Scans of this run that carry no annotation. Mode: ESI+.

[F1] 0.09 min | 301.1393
Large (50-100%): 301.1390
Medium (10-50%): 254.8860; 236.9191; 236.8752; 226.8915; 148.0460; 148.0411; 148.0351; 148.0299; 148.0248; 148.0194
Small (0-10%): 232.0272; 228.0593; 220.0115; 196.8038; 185.9433; 175.8403; 128.9997; 120.8999

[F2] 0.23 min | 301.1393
Large (50-100%): 301.1389
Medium (10-50%): 254.8861; 226.8922
Small (0-10%): 296.0882; 257.0451; 250.7771; 243.2899; 236.8757; 208.8827; 192.1780; 184.2050; 175.0035; 166.0756; 156.9934; 156.1080; 152.1639

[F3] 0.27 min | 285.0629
Large (50-100%): 220.9041; 203.0208
Medium (10-50%): 285.0621; 261.8921; 257.0673; 256.8862; 243.9198; 238.9141; 238.8763; 233.8982; 221.0312; 210.9195; 210.8812; 202.8939; 192.9092; 185.0103; 159.0316
Small (0-10%): 279.9335; 274.0902; 273.9925; 267.2662; 256.9120; 256.0482; 243.8812; 228.8924; 141.0209; 131.8723; 126.1516

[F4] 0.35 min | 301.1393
Large (50-100%): 301.1389
Medium (10-50%): 254.8860; 236.8754; 226.8913; 208.8813; 156.9933
Small (0-10%): 283.9893; 278.1732; 259.9631; 255.1362; 244.9196; 214.0016; 197.0328; 145.1396

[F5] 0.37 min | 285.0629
Large (50-100%): 220.9042; 203.0210
Medium (10-50%): 285.0617; 261.8934; 257.0674; 243.9202; 238.9144; 238.8764; 233.8977; 221.0308; 210.9199; 210.8814; 202.8937; 192.9095; 185.0104; 159.0315
Small (0-10%): 265.7337; 256.8875; 251.9246; 251.9092; 239.0574; 228.8918; 225.9094; 215.1263; 174.8987; 171.0467; 167.0000; 141.0208; 128.9313

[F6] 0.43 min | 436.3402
Large (50-100%): 149.0221
Medium (10-50%): 167.0323; 148.0354
Small (0-10%): 430.8805; 417.2269; 376.0717; 372.1436; 365.0179; 322.6649; 246.8047; 217.0816; 148.0460; 148.0411; 148.0302; 148.0252; 128.0360; 123.0613; 122.9887

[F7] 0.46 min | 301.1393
Large (50-100%): 301.1386
Medium (10-50%): 254.8866; 236.8760; 226.8914
Small (0-10%): 273.8530; 267.1016; 257.0443; 186.1594; 133.1494

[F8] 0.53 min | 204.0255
Large (50-100%): 181.0092
Medium (10-50%): 182.9885; 180.9585; 171.0250; 153.0145
Small (0-10%): 204.0250; 198.9690; 173.0042; 163.0258; 163.0168; 162.9991; 162.9480; 154.9937; 125.0015

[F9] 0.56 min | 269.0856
Large (50-100%): 222.9761
Medium (10-50%): 269.0847; 241.0901; 221.9800; 205.0540; 204.9656; 194.9816; 187.0436
Small (0-10%): 259.1005; 245.9917; 233.0488; 223.0795; 222.9366; 215.0383; 213.0954; 204.9255; 197.1006; 195.0850; 193.9853; 189.0592; 176.9717; 171.0488; 166.9874; 161.0645; 143.0542

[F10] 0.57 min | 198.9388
Large (50-100%): 125.0015
Medium (10-50%): 176.0242; 176.0120; 158.0132; 158.0015; 153.0081; 134.9978; 130.0158
Small (0-10%): 181.0293; 176.0385; 153.0312; 152.9959; 148.0260; 148.0173

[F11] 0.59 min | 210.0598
Large (50-100%): 205.0543; 187.0432; 187.0164; 146.0286; 132.0643
Medium (10-50%): 210.0589; 178.9841; 161.0644; 143.0540
Small (0-10%): 184.8913

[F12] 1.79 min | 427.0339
Large (50-100%): 427.0329
Medium (10-50%): 271.1266; 269.1110
Small (0-10%): 412.0094; 409.1190; 300.1294; 299.1214; 285.1058; 283.1266; 257.0749; 254.0878; 253.1162; 251.1005; 244.0794; 241.1163; 239.1006; 237.0848; 225.0853; 223.1059; 223.0695; 213.0851; 212.0537; 209.0902; 203.0774; 197.0539

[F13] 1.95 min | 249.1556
Large (50-100%): 249.1544
Medium (10-50%): 231.1472; 231.1108; 203.1161; 189.1005
Small (0-10%): 231.0743; 217.0953; 214.1208; 205.1317; 203.0794; 188.1416; 188.0929; 186.1265; 186.0895; 176.1055; 164.0932; 163.0852

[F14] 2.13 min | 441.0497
Large (50-100%): 441.0487
Medium (10-50%): 285.1422; 283.1266
Small (0-10%): 426.0255; 314.1449; 313.1371; 299.1215; 297.1422; 271.0905; 268.1034; 267.1319; 265.1162; 258.0952; 257.1115; 255.1320; 254.1240; 253.1163; 251.1007; 241.1163; 240.0847; 239.1007; 237.1214; 237.0853; 227.1007; 226.0693; 223.1060; 217.0929; 211.0696; 168.0642

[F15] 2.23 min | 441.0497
Large (50-100%): 441.0485
Medium (10-50%): 285.1422; 283.1265
Small (0-10%): 426.0248; 424.1212; 423.1727; 423.1338; 423.0925; 406.1127; 405.1184; 405.0799; 395.0963; 387.1051; 377.1217; 377.0854; 359.1091; 314.1450; 313.1370; 299.1216; 297.1418; 271.0916; 267.1320; 265.1164; 258.0949; 253.1160; 251.1005; 241.1164; 240.0845; 239.1008; 237.1211; 237.0851; 227.1005; 226.0926; 226.0690; 223.1060; 211.0694

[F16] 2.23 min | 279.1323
Large (50-100%): 279.1300; 149.0222
Medium (10-50%): 261.1212
Small (0-10%): 262.1052; 261.1564; 261.0862; 251.1375; 247.1053; 244.0949; 243.1111; 235.1419; 234.1105; 233.1264; 233.0903; 229.0956; 220.0954; 219.1111; 219.0553; 218.1159; 217.1320; 216.1000; 215.1164; 205.0957; 201.1006; 192.1002; 190.1213; 188.1054; 176.1052; 173.0947; 165.1123; 163.0856; 145.1001; 124.0749; 122.0703

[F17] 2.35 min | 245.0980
Large (50-100%): 245.0991
Medium (10-50%): 227.0796
Small (0-10%): 228.0636; 227.1155; 227.0453; 217.1313; 217.0840; 217.0590; 213.0668; 210.0526; 202.1089; 200.1415; 200.1050; 199.1209; 199.1095; 199.0963; 199.0741; 199.0484; 191.0798; 185.1342; 185.0945; 185.0798; 184.0745; 181.0842; 172.0869; 171.0789; 167.0689; 157.0998; 144.1008; 139.0740; 139.0376; 135.0793; 130.0488; 129.1012; 125.0588; 124.0746

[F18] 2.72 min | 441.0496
Large (50-100%): 441.0487
Medium (10-50%): 285.1423; 283.1266
Small (0-10%): 426.0239; 424.1235; 423.1727; 423.1331; 409.1183; 405.1164; 387.1061; 377.1189; 363.1025; 359.1088; 314.1452; 313.1372; 299.1215; 297.1423; 271.0906; 268.1037; 267.1320; 265.1163; 258.0952; 255.1326; 253.1162; 251.1011; 241.1164; 240.0849; 239.1007; 237.1215; 237.0853; 227.1006; 226.0695; 223.1060; 217.0940; 211.0697; 168.0639

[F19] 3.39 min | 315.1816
Large (50-100%): 315.1827
Medium (10-50%): 297.1704; 279.2050
Small (0-10%): 279.1205; 269.1150; 269.0994; 265.0681; 251.1256; 251.0889; 237.1102; 237.0736; 233.1150; 233.0788; 227.1045; 223.0946; 220.1676; 219.1000; 219.0632; 209.0790; 205.0847; 193.0840; 191.1050; 191.0690; 187.1100; 181.0842; 177.0894; 173.0945; 167.0690; 165.0896; 163.0743; 161.0946; 151.0739; 149.0947; 149.0585; 147.0792; 145.1000

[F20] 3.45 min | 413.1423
Large (50-100%): 413.1374; 396.1307; 395.1319; 377.1192; 363.1028; 349.1247; 335.1081; 331.1150; 317.0993; 289.1047
Medium (10-50%): 381.1165; 378.1204; 377.1565; 367.1358; 359.1456; 359.1078; 345.0934; 331.1505; 321.1284; 313.1403; 307.1136; 303.1185; 285.1096; 275.1251; 275.0894; 273.1092; 271.0944; 261.1100; 257.1155; 245.1151; 243.0996; 231.0994; 229.1206; 229.0841; 227.1053; 201.0895

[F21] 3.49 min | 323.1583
Large (50-100%): 323.1602; 176.0905; 120.0800
Medium (10-50%): 305.1491; 305.1126; 291.1324; 291.0977; 277.1036; 263.1385; 259.1306; 259.0936; 245.1151; 245.0788; 231.0998; 217.1207; 217.0844; 189.0895; 158.0798; 144.0645
Small (0-10%): 306.1313; 305.1351; 287.1242; 282.1315; 277.1386; 263.0871; 246.1106; 241.1204; 231.1364; 213.0894; 203.1051; 199.0738; 185.0947; 175.0743; 173.0950; 161.0948; 145.1002

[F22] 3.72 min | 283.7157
Large (50-100%): 209.1632
Medium (10-50%): 283.7152; 274.7100; 228.1576; 227.1736; 226.1896
Small (0-10%): 275.2120; 267.1205; 266.1367; 266.0995; 265.7046; 252.1208; 252.0850; 249.1103; 238.1423; 238.1059; 224.1264; 224.0902; 210.1666; 210.1474; 208.1793; 206.1158; 206.0792; 164.0694; 132.1009

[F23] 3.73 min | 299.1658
Large (50-100%): 299.1645
Medium (10-50%): 173.1311; 143.0151
Small (0-10%): 282.1307; 281.0986; 267.0839; 263.1254; 253.1044; 239.0889; 237.1100; 235.0947; 233.1521; 221.0791; 209.1155; 207.1000; 207.0635; 203.0687; 193.1206; 193.0845; 191.1048; 187.1468; 179.0690; 177.0894; 175.0741; 165.0896; 163.0741; 151.0741; 147.1155; 147.0794; 145.0999; 135.0794; 131.0846; 131.0152; 123.1159; 121.1003; 121.0639

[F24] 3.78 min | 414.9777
Large (50-100%): 380.1387; 379.1359; 203.0355; 185.0253
Medium (10-50%): 414.9771; 398.1479; 397.1464; 396.9651; 365.1197; 362.1295; 352.1426; 351.1411; 348.9632; 347.1109; 337.1248; 337.0893; 333.1310; 330.9523; 319.1152; 305.0987; 301.1045; 291.1201; 287.0895; 273.1096; 263.0894; 259.0943; 257.1156; 247.0943; 245.1151; 245.0788; 231.0995; 221.0460; 217.0844; 213.0892; 203.1051; 148.0373

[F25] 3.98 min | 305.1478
Large (50-100%): 305.1503
Medium (10-50%): 287.1407; 287.1024; 273.1224; 259.1292; 245.1271; 245.1142; 245.0911; 241.1203; 231.1352; 231.0997; 227.1046; 217.1207; 213.1259; 203.1059; 199.1100; 199.0743; 185.0948; 173.0946; 171.1154; 159.0792; 157.0999; 148.0384
Small (0-10%): 287.1245; 264.1209; 260.1259; 246.1102; 245.0786; 227.0684; 217.0839; 213.0894; 189.0894; 187.1102; 171.0791; 161.0947; 145.0999

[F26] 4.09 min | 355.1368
Large (50-100%): 355.1324; 337.1238; 319.1155; 309.1292; 291.1202; 277.1041; 259.0945; 231.0999; 217.0844
Medium (10-50%): 337.2459; 323.1102; 319.2357; 319.1512; 305.0981; 301.1411; 295.1133; 287.0884; 273.1097; 263.1253; 263.0887; 259.1305; 249.1102; 245.1153; 245.0789; 235.0943; 219.1000; 217.1206; 215.1049; 213.0892; 203.1051; 203.0688; 189.0895; 187.1107; 175.0741; 173.0946; 161.0949

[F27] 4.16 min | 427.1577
Large (50-100%): 427.1516; 409.1475; 391.1362; 377.1190; 363.1407; 349.1243; 345.1306; 331.1147; 303.1198
Medium (10-50%): 410.1473; 395.1278; 392.1377; 391.1712; 381.1511; 373.1250; 363.1024; 359.1090; 349.0877; 335.1082; 321.1292; 317.1355; 317.0993; 313.1045; 299.1263; 289.1054; 287.1255; 285.1099; 275.1257; 273.1098; 271.1306; 271.0948; 257.1152; 245.1154; 243.0995; 229.1209; 215.1051

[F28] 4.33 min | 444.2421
Large (50-100%): 444.2381; 409.1465
Medium (10-50%): 427.1567; 409.1818; 409.1103; 403.1710; 403.1346; 395.1310; 391.1717; 391.1361; 381.1517; 381.1159; 377.1205; 373.1250; 367.1350; 363.1411; 359.1097; 349.1255; 345.1312; 335.1098; 331.1148; 321.1299; 317.1359; 317.0998; 303.1204; 285.1100; 161.0797
Small (0-10%): 427.1206; 345.1663; 335.1462; 331.1508; 307.1147; 299.1259; 289.1041; 275.1261; 271.0941

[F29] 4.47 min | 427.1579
Large (50-100%): 427.1537; 409.1468; 391.1359; 377.1195; 363.1403; 349.1250; 331.1149; 303.1203
Medium (10-50%): 410.1479; 395.1285; 392.1385; 391.1717; 381.1494; 373.1243; 367.1337; 359.1460; 359.1094; 345.1299; 335.1078; 331.1509; 321.1299; 317.1348; 317.0998; 313.1049; 299.1247; 289.1043; 287.1256; 285.1098; 275.1255; 271.0948; 261.1104; 257.1149; 245.1158; 243.0994; 215.1050; 173.0948

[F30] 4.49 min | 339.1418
Large (50-100%): 339.1391; 321.1301; 261.1098
Medium (10-50%): 321.1651; 307.1152; 303.1556; 303.1202; 293.1355; 289.1046; 279.1198; 275.1254; 257.1153; 247.1306; 247.0945; 243.0995; 233.1155; 233.0789; 229.1208; 219.0999; 217.1207; 215.1049; 205.1206; 205.0845; 201.0894; 191.1054; 189.0896; 187.1102; 187.0739; 177.0898; 175.1106; 173.0948; 171.1154; 161.0949; 159.0792; 149.0950; 145.1001

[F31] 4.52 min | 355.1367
Large (50-100%): 355.1333; 337.1231; 291.1202; 277.1046; 231.0999
Medium (10-50%): 337.1601; 323.1078; 319.1517; 319.1154; 309.1295; 305.0987; 295.1143; 291.1574; 277.1407; 273.1106; 263.1254; 263.0895; 259.0946; 249.1099; 245.1153; 245.0789; 235.0946; 233.1154; 221.1158; 217.1209; 217.0843; 215.1053; 213.0895; 207.1004; 203.1048; 191.1051; 189.0894; 187.1100; 177.0896; 175.0738; 173.0944

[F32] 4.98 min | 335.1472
Large (50-100%): 335.1437
Medium (10-50%): 317.1701; 317.1350; 299.1252; 289.1408; 275.1246; 271.1305; 257.1148; 247.1302; 243.1359; 243.0992; 229.1203; 229.0832; 215.1051; 211.1101; 201.1255; 187.1102; 173.0947; 157.0997
Small (0-10%): 299.1615; 275.0885; 271.1667; 261.1093; 257.0787; 239.1043; 233.1153; 201.0894; 189.0897; 185.1311; 185.0947; 183.1155; 171.1154; 169.0997; 159.1157; 159.0788; 145.1001

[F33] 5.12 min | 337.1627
Large (50-100%): 337.1597; 319.1514
Medium (10-50%): 319.1150; 305.0972; 301.1412; 291.1570; 291.1201; 277.1412; 277.1050; 273.1463; 259.1306; 259.0945; 255.1357; 245.1515; 245.1148; 241.1204; 231.1362; 231.0998; 227.1054; 217.1207; 217.0842; 215.1049; 213.1257; 213.0896; 203.1050; 199.1101; 199.0738; 191.1050; 189.0896; 187.1103; 185.1309; 175.1102; 173.0948; 171.1155; 157.0999; 145.1001

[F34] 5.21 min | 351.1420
Large (50-100%): 351.1386
Medium (10-50%): 333.1664; 333.1299; 319.1147; 315.1565; 315.1205; 305.1716; 305.1359; 301.1046; 291.1563; 291.1200; 287.1623; 287.1257; 273.1462; 273.1099; 259.1305; 259.0941; 255.0994; 245.1518; 245.1153; 241.1202; 231.0998; 229.1206; 227.1050; 217.1205; 217.0845; 213.1258; 213.0893; 203.1050; 201.1258; 201.1105; 199.1103; 187.1104; 185.0945; 171.1154; 159.1156

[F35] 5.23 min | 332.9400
Large (50-100%): 301.8974
Medium (10-50%): 222.9796; 220.9817
Small (0-10%): 332.9395; 315.1562; 315.1194; 301.1163; 289.8975; 287.1618; 287.1255; 269.1517; 241.1201

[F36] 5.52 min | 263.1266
Large (50-100%): 263.1241
Medium (10-50%): 245.1152; 231.0630; 217.1206; 203.1050; 203.0684; 189.0895; 189.0531; 175.1104; 161.0948; 157.0999; 151.0741; 147.0794
Small (0-10%): 245.1515; 245.0784; 235.1308; 231.0993; 221.1154; 217.0841; 199.1101; 189.1260; 185.0944; 175.0743; 171.1154; 165.0898; 163.0743; 161.0584; 159.1154; 159.0792; 147.1159; 145.1000; 143.0844; 135.0795; 133.1002; 133.0639; 131.0845

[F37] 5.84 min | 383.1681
Large (50-100%): 383.1641; 365.1554; 351.1403; 333.1307; 323.1457; 319.1517; 305.1361; 291.1204; 287.1261; 273.1102; 259.1311; 245.1153
Medium (10-50%): 347.1465; 337.1603; 319.1145; 301.1405; 291.1555; 277.1415; 277.1051; 273.1468; 269.1152; 263.1259; 259.0952; 255.0991; 241.1205; 231.1363; 231.0999; 227.1053; 217.1205; 217.0845; 213.0888; 203.1051; 199.1101; 189.0894; 173.0949; 157.1000

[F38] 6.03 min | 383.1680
Large (50-100%): 383.1639; 365.1550; 351.1404; 347.1458; 337.1606; 333.1306; 323.1463; 319.1508; 305.1359; 291.1206; 287.1257; 273.1101; 259.1311; 245.1154; 231.0995; 217.1208; 203.1050
Medium (10-50%): 347.1820; 319.1147; 315.1203; 301.1410; 277.1413; 263.1258; 259.0950; 249.1108; 241.1207; 231.1363; 227.1051; 201.0894; 199.1106; 189.0893; 185.0943; 175.1106; 173.0949; 171.1156; 157.0999

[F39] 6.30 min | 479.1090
Large (50-100%): 479.1083
Medium (10-50%): 461.2144; 461.1774; 447.1621; 443.2032; 443.1672; 433.1828; 429.1880; 429.1521; 419.1674; 415.2085; 415.1723; 401.1569; 387.1411; 383.1462; 355.1504; 327.1202
Small (0-10%): 447.1979; 433.2194; 411.1416; 401.1930; 397.1945; 397.1619; 387.1757; 383.1819; 373.1626; 369.1676; 369.1303; 359.1452; 355.1880; 341.1352; 313.1410; 309.1464; 299.1620; 281.1151; 143.0846

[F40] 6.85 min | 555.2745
Large (50-100%): 402.2644
Medium (10-50%): 555.2771; 430.2591; 278.1401; 277.2504; 126.0210
Small (0-10%): 520.2243; 427.1719; 412.2479; 384.2527; 332.1862; 320.1862; 318.1711; 306.1707; 304.1554; 292.1553; 290.1396; 264.1242; 259.2400; 235.2402; 215.1049; 165.1620; 165.1256; 161.1308; 149.1312; 148.0470; 148.0406; 148.0333; 148.0268; 135.1157; 123.1156

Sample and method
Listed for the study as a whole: Synechococcus, environmental samples
Acquired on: Orbitrap Fusion
Preparation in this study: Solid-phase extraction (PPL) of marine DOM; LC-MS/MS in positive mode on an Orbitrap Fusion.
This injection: method: positive mode MS2, Orbitrap Fusion; material: marine DOM (PPL extract)
Dataset: DOM Interlab-LCMS 2021 - lab20
Repository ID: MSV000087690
